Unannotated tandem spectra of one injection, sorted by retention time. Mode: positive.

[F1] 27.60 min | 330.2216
Tall: 270.279. Medium: 130.123 148.137 164.879 244.977 253.095 254.169 255.089 271.115 272.277 273.314 313.220. Short: 246.216 252.189.

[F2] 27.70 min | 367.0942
Tall: 309.016 349.362. Medium: 108.968 111.087 123.082 137.054 151.110 307.150 311.386 340.195. Short: 179.205 223.259 299.330 325.375.

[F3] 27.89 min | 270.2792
Tall: 252.296 253.280. Medium: 206.795 228.201 235.103. Short: 122.082 129.028 171.219 197.045 201.179 212.221 215.170 234.236 238.271.

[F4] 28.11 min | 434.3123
Tall: 321.013 322.951 416.346 417.329. Medium: 191.207 324.983 349.152 374.437 376.359 377.321 378.325 402.360 415.472 425.444.

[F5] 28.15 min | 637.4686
Tall: 629.223. Medium: 581.357. Short: 337.165 393.179 503.209 525.340 577.621 619.625 620.753 630.055.

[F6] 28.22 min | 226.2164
Tall: 166.148 208.192 209.198. Medium: 128.851 136.106 137.058 155.040 167.201 169.056 170.108 180.177 180.864 191.211 203.010.

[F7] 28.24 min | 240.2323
Tall: 181.119 222.261 223.249. Medium: 141.157 150.120 152.184 155.159 180.180 181.989 194.208 195.245 198.938 214.929 224.074.

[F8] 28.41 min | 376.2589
Tall: 250.173 358.313 359.356. Medium: 273.121 293.308 302.329 316.341 333.123 334.368 340.384. Short: 259.052 288.114 341.298 345.188.

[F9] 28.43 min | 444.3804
Tall: 223.236 224.117 359.343 388.392 399.474 426.473 427.432 429.277. Medium: 296.773 381.388 384.343 385.343 402.289 428.306.

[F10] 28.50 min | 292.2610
Tall: 232.153 250.176 275.276. Medium: 71.064 93.120 123.156 149.160 151.108 172.210 195.086 207.177 208.055 234.196 236.087.

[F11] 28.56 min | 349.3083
Tall: 291.235 331.360. Medium: 95.027 123.041 149.002 165.178 177.200 193.147 205.173 223.125 247.228 275.196 293.255 321.388.

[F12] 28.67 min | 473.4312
Tall: 128.953 311.827 315.228 338.187 417.223. Medium: 97.040 100.081 262.133 274.855 319.071 324.039 356.992 357.751.

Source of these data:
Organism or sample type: Homo sapiens
MS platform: LTQ Orbitrap Velos
Material: primary lung fibroblasts
Time: 0 h
Method: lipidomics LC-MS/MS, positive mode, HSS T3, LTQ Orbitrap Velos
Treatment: mock infection (no virus)
Project: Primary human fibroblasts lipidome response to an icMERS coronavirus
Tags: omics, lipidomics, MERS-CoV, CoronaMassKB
